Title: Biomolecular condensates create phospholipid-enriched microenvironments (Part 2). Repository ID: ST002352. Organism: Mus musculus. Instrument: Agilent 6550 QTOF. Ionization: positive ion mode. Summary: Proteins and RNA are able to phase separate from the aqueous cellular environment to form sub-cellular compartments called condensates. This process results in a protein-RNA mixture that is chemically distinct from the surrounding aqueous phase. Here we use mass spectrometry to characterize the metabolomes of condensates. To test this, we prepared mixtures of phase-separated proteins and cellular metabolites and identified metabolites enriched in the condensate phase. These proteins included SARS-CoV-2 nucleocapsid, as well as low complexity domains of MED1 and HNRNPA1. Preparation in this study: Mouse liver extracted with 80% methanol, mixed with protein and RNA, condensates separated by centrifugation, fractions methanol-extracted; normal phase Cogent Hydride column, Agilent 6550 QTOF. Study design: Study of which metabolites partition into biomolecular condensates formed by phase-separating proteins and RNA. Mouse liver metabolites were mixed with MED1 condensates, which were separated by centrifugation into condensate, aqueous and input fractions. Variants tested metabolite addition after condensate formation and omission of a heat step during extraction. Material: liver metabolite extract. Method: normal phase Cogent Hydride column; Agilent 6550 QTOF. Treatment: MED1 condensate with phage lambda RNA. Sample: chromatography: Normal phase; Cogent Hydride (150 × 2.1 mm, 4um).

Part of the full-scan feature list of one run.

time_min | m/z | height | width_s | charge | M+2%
1.62 | 466.4 | 1.2e5 | 4 | 1 | -
1.62 | 382.0 | 8.8e4 | 22 | 1 | -
1.62 | 444.3 | 7.2e4 | 5 | - | -
1.62 | 286.2 | 5.3e4 | 7 | - | -
1.62 | 347.2 | 4.2e4 | 7 | - | -
1.64 | 272.2 | 6.9e4 | 6 | - | -
1.64 | 420.3 | 5.8e4 | 8 | - | -
1.64 | 283.1 | 4.8e4 | 10 | - | -
1.64 | 401.2 | 4.6e4 | 6 | - | -
1.64 | 452.4 | 4.5e4 | 6 | 1 | -
1.64 | 240.2 | 4.1e4 | 6 | - | -
1.66 | 251.0 | 4.0e5 | 12 | - | -
1.66 | 438.4 | 3.4e5 | 4 | 1 | -
1.66 | 214.2 | 2.3e5 | 6 | 1 | -
1.66 | 603.5 | 1.5e5 | 5 | 1 | -
1.66 | 388.3 | 7.5e4 | 6 | - | -
1.66 | 482.4 | 6.2e4 | 3 | 1 | -
1.66 | 437.4 | 5.1e4 | 6 | - | -
1.66 | 279.1 | 4.4e4 | 4 | - | -
1.66 | 344.3 | 3.9e4 | 4 | - | -
1.67 | 181.0 | 3.2e5 | 4 | - | -
1.67 | 577.5 | 2.4e5 | 4 | - | -
1.67 | 424.4 | 1.1e5 | 4 | 1 | -
1.67 | 59.1 | 1.1e5 | 20 | - | -
1.67 | 198.1 | 1.0e5 | 4 | - | -
1.67 | 654.3 | 8.1e4 | 14 | - | -
1.67 | 648.4 | 7.5e4 | 4 | - | -
1.67 | 239.1 | 6.6e4 | 4 | - | -
1.67 | 200.2 | 6.5e4 | 5 | - | -
1.67 | 334.3 | 6.2e4 | 7 | - | -
1.67 | 258.2 | 4.8e4 | 6 | - | -
1.67 | 538.3 | 4.3e4 | 6 | - | -
1.69 | 482.4 | 3.4e5 | 3 | 1 | -
1.69 | 554.3 | 1.6e5 | 7 | 1 | 14
1.69 | 510.4 | 1.6e5 | 4 | 1 | -
1.69 | 464.3 | 1.3e5 | 7 | 1 | -
1.69 | 316.3 | 5.7e4 | 4 | - | -
1.69 | 496.4 | 5.3e4 | 5 | - | -
1.69 | 453.4 | 5.2e4 | 3 | - | -
1.69 | 516.2 | 5.1e4 | 10 | 1 | -
1.71 | 533.3 | 1.1e6 | 5 | 1 | 8
1.71 | 480.3 | 8.1e5 | 4 | 1 | 9
1.71 | 498.3 | 5.1e5 | 4 | 1 | 17
1.71 | 603.5 | 4.8e5 | 3 | 1 | -
1.71 | 526.4 | 3.5e5 | 3 | - | -
1.71 | 516.3 | 3.2e5 | 5 | 1 | 9
1.71 | 570.5 | 2.8e5 | 6 | 1 | -
1.71 | 549.5 | 2.8e5 | 4 | 1 | -
1.71 | 575.5 | 2.7e5 | 4 | 1 | -
1.71 | 578.5 | 2.1e5 | 4 | - | -
1.71 | 462.3 | 2.1e5 | 5 | 1 | -
1.71 | 792.6 | 1.7e5 | 4 | 1 | -
1.71 | 440.3 | 1.3e5 | 4 | 1 | -
1.71 | 554.5 | 1.3e5 | 4 | 1 | 17
1.71 | 598.5 | 1.2e5 | 5 | 1 | -
1.71 | 512.4 | 1.2e5 | 4 | - | -
1.71 | 766.6 | 1.1e5 | 4 | 1 | -
1.71 | 627.5 | 9.8e4 | 6 | 1 | -
1.71 | 468.4 | 9.6e4 | 4 | - | -
1.71 | 539.3 | 9.0e4 | 4 | - | -
1.71 | 764.5 | 8.1e4 | 3 | 1 | -
1.71 | 775.5 | 7.5e4 | 3 | 1 | -
1.71 | 514.3 | 6.6e4 | 4 | - | -
1.71 | 531.3 | 6.1e4 | 5 | - | -
1.71 | 563.5 | 5.8e4 | 4 | - | -
1.71 | 385.2 | 5.5e4 | 18 | - | -
1.71 | 576.4 | 5.4e4 | 4 | - | -
1.71 | 749.5 | 5.3e4 | 3 | - | -
1.71 | 738.5 | 4.8e4 | 4 | - | -
1.71 | 337.3 | 4.6e4 | 3 | - | -
1.71 | 402.3 | 3.8e4 | 9 | - | -
1.71 | 330.3 | 3.7e4 | 13 | - | -
1.72 | 556.4 | 7.5e4 | 4 | - | -
1.72 | 642.5 | 7.5e4 | 4 | - | -
1.72 | 264.1 | 6.8e4 | 62 | - | -
1.72 | 343.3 | 3.9e4 | 24 | - | -
1.74 | 808.4 | 1.1e5 | 9 | 1 | -
1.74 | 728.6 | 5.6e4 | 4 | - | -
1.76 | 307.1 | 8.7e6 | 19 | 1 | 2
1.76 | 614.5 | 2.0e5 | 6 | 1 | -
1.76 | 329.1 | 9.5e4 | 11 | - | -
1.76 | 345.1 | 6.0e4 | 12 | - | -
1.77 | 292.1 | 2.8e5 | 75 | - | -
1.77 | 257.2 | 6.2e4 | 7 | - | -
1.77 | 700.6 | 3.7e4 | 8 | - | -
1.79 | 600.5 | 8.2e4 | 5 | 1 | -
1.79 | 686.5 | 7.8e4 | 5 | - | -
1.79 | 678.5 | 4.9e4 | 4 | - | -
1.80 | 772.6 | 9.0e4 | 5 | 1 | -
1.80 | 174.1 | 4.2e4 | 23 | - | -
1.80 | 664.5 | 3.9e4 | 9 | - | -
1.82 | 658.5 | 1.8e5 | 7 | 1 | -
1.87 | 644.5 | 4.1e4 | 8 | - | -
1.92 | 89.1 | 1.9e5 | 49 | - | -
1.92 | 816.6 | 3.8e4 | 10 | - | -
1.95 | 227.2 | 5.4e4 | 59 | - | -
1.97 | 213.2 | 4.1e4 | 15 | - | -
1.99 | 419.1 | 4.5e4 | 36 | - | -
2.00 | 269.2 | 7.3e4 | 25 | - | -
2.00 | 341.3 | 4.2e4 | 117 | - | -
2.00 | 213.1 | 3.9e4 | 19 | - | -
2.02 | 702.5 | 5.6e4 | 20 | 1 | -
2.04 | 241.2 | 6.5e4 | 37 | - | -
2.05 | 299.3 | 5.4e4 | 47 | - | -
2.05 | 297.3 | 5.2e4 | 128 | - | -
2.07 | 313.3 | 6.0e4 | 120 | - | -
2.09 | 201.1 | 1.2e5 | 74 | 1 | -
2.09 | 269.2 | 6.2e4 | 29 | 1 | -
2.09 | 227.2 | 5.6e4 | 6 | - | -
2.09 | 353.2 | 5.4e4 | 128 | - | -
2.10 | 255.2 | 6.9e4 | 47 | - | -
2.10 | 271.2 | 4.9e4 | 122 | - | -
2.10 | 327.3 | 4.6e4 | 124 | - | -
2.10 | 213.2 | 4.5e4 | 39 | - | -
2.14 | 227.2 | 6.0e4 | 14 | - | -
2.17 | 283.2 | 5.2e4 | 125 | - | -
2.19 | 257.2 | 4.4e4 | 127 | - | -
2.20 | 227.2 | 6.3e4 | 14 | - | -
2.20 | 285.2 | 5.4e4 | 109 | - | -
2.22 | 609.1 | 4.7e4 | 105 | - | -
2.22 | 311.3 | 4.0e4 | 118 | - | -
2.22 | 327.3 | 3.7e4 | 124 | - | -
2.23 | 255.2 | 5.7e4 | 54 | 1 | -
2.23 | 146.1 | 4.8e4 | 13 | - | -
2.25 | 226.2 | 2.2e5 | 34 | - | -
2.29 | 244.2 | 1.9e5 | 33 | - | -
2.38 | 230.2 | 7.0e4 | 44 | - | -
2.38 | 746.6 | 4.0e4 | 18 | - | -
2.40 | 250.1 | 8.8e5 | 23 | 1 | -
2.40 | 212.2 | 7.6e4 | 39 | - | -
2.42 | 213.2 | 4.6e4 | 38 | - | -
2.48 | 658.5 | 3.9e4 | 20 | - | -
2.60 | 537.3 | 7.6e4 | 19 | 1 | -
2.65 | 123.1 | 8.4e6 | 18 | 1 | -
2.65 | 373.0 | 9.8e4 | 16 | - | -
2.68 | 227.2 | 5.7e4 | 59 | - | -
2.73 | 298.1 | 2.3e5 | 25 | - | -
2.73 | 269.2 | 7.3e4 | 80 | 1 | -
2.75 | 255.2 | 6.6e4 | 18 | - | -
2.77 | 213.2 | 4.8e4 | 21 | - | -
2.80 | 241.2 | 7.1e4 | 90 | - | -
2.83 | 142.0 | 7.0e4 | 16 | - | -
2.83 | 121.1 | 4.1e4 | 93 | - | -
2.86 | 299.3 | 5.1e4 | 84 | - | -
2.90 | 158.1 | 7.8e4 | 12 | - | -
2.91 | 176.1 | 1.1e5 | 11 | 1 | -
3.06 | 638.1 | 5.2e4 | 131 | - | -
3.10 | 195.1 | 1.6e5 | 16 | - | -
3.11 | 61.0 | 2.0e5 | 20 | - | -
3.11 | 930.2 | 7.8e4 | 93 | 1 | -
3.11 | 901.2 | 5.7e4 | 119 | 1 | -
3.29 | 139.1 | 4.7e4 | 21 | - | -
3.46 | 89.1 | 1.6e5 | 71 | - | -
3.52 | 269.2 | 4.9e4 | 26 | - | -
3.58 | 153.0 | 3.8e4 | 18 | - | -
3.71 | 239.2 | 1.1e5 | 18 | - | -
3.72 | 137.0 | 1.2e6 | 20 | 1 | -
3.74 | 537.2 | 1.0e5 | 16 | 1 | -
3.76 | 269.1 | 2.6e5 | 22 | 1 | -
3.97 | 268.1 | 1.8e5 | 17 | - | -
4.07 | 235.1 | 1.9e5 | 183 | - | -
4.07 | 153.1 | 6.8e4 | 16 | - | -
4.09 | 293.1 | 2.3e7 | 426 | 1 | 3
4.09 | 160.1 | 3.3e5 | 290 | - | -
4.09 | 132.1 | 1.3e5 | 308 | - | -
4.09 | 346.0 | 9.2e4 | 34 | - | -
4.09 | 251.0 | 6.5e4 | 24 | - | -
4.10 | 317.1 | 7.0e4 | 38 | - | -
4.47 | 189.1 | 1.8e5 | 150 | - | -
4.47 | 300.2 | 5.9e4 | 22 | - | -
4.75 | 227.2 | 3.7e4 | 38 | - | -
4.82 | 269.2 | 3.9e4 | 63 | - | -
4.83 | 930.2 | 5.8e4 | 48 | - | -
4.87 | 332.1 | 4.5e4 | 277 | - | -
4.87 | 415.2 | 4.0e4 | 79 | - | -
4.92 | 331.1 | 3.5e5 | 287 | - | -
4.92 | 901.2 | 4.2e4 | 46 | - | -
4.92 | 241.2 | 4.0e4 | 64 | - | -
5.25 | 288.1 | 6.2e5 | 16 | 1 | 5
5.25 | 867.2 | 2.1e5 | 14 | 1 | 17
5.25 | 575.1 | 1.1e5 | 11 | 1 | -
5.25 | 1154.3 | 5.1e4 | 12 | - | -
5.26 | 270.1 | 5.8e4 | 16 | - | -
5.31 | 344.2 | 7.0e4 | 18 | - | -
5.36 | 136.1 | 3.4e5 | 15 | 1 | -
5.41 | 764.5 | 4.8e4 | 43 | 1 | -
5.44 | 930.2 | 4.8e4 | 68 | - | -
5.87 | 59.1 | 5.3e4 | 117 | - | -
5.87 | 690.5 | 3.9e4 | 18 | - | -
5.96 | 388.3 | 7.2e4 | 15 | - | -
6.01 | 129.1 | 6.5e4 | 155 | - | -
6.16 | 159.1 | 1.4e5 | 149 | - | -
6.34 | 764.5 | 8.7e4 | 11 | 1 | -
6.35 | 173.1 | 5.2e4 | 160 | - | -
6.49 | 432.3 | 5.0e4 | 13 | - | -
6.52 | 744.6 | 6.9e4 | 8 | - | -
6.54 | 716.5 | 7.3e4 | 8 | - | -
6.55 | 718.5 | 6.5e4 | 8 | - | -
6.59 | 690.5 | 7.6e4 | 8 | - | -
6.67 | 126.0 | 9.8e5 | 11 | 1 | 5
